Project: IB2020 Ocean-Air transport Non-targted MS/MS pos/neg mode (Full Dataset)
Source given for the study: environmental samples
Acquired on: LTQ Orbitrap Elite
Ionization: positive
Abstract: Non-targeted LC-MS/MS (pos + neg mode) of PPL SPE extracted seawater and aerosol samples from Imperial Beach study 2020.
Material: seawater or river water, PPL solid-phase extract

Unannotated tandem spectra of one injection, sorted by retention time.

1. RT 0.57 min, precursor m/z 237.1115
strong (>30%): 237.108
medium (5-30%): 214.028 127.123
weak (<5%): 90.976 128.090 96.068 76.939 158.986 75.979 211.937 181.942 83.905

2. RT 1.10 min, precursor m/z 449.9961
strong (>30%): 265.038 221.049
medium (5-30%): 449.995 59.060 432.134 264.030 220.040 188.069 432.084
weak (<5%): 193.053 386.126 405.123 171.075 388.141

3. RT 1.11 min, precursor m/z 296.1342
strong (>30%): 296.136
medium (5-30%): 278.097
weak (<5%): 250.069 278.060 278.140 250.106 232.096 260.090 279.097 251.101 234.112 278.002 222.075 236.090

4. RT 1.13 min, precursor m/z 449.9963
strong (>30%): 265.039 221.049
medium (5-30%): 449.996 59.060 432.138 264.031 220.041 188.070
weak (<5%): 432.092 192.047 404.099 390.122 171.076 193.055

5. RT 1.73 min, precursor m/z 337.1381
strong (>30%): 337.139
medium (5-30%): 319.128 319.091
weak (<5%): 291.102 291.127 320.113 275.140 301.117 293.149 263.103 277.117 273.086 309.108 301.081

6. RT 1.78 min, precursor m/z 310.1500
strong (>30%): 293.113 265.118
medium (5-30%): 294.096 293.150 275.101 251.102 266.101 293.080 249.124 247.108 269.112 267.132 250.106 276.085

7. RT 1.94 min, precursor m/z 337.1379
strong (>30%): 337.139
medium (5-30%): 319.128 319.092
weak (<5%): 291.133 275.139 301.118 305.112 293.149 320.112 291.097 277.118 205.097 293.113 319.165

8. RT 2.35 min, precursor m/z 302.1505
strong (>30%): 302.149
weak (<5%): 284.113 242.137 274.108 256.097

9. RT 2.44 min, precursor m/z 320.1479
strong (>30%): 320.149
medium (5-30%): 230.153 258.147 302.114 276.158
weak (<5%): 246.147 221.091 302.141 168.101 274.104 248.126 302.176 230.123 303.134

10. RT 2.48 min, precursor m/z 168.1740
strong (>30%): 168.174
medium (5-30%): 168.067 168.080
weak (<5%): 168.101

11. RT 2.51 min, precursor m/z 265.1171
strong (>30%): 265.118 247.107
medium (5-30%): 237.122 247.142 219.113
weak (<5%): 120.080 203.117 248.091 247.075 234.075 233.127 237.092 220.096 192.101

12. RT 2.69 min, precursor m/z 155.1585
strong (>30%): 155.158 121.097
medium (5-30%): 92.060 91.053
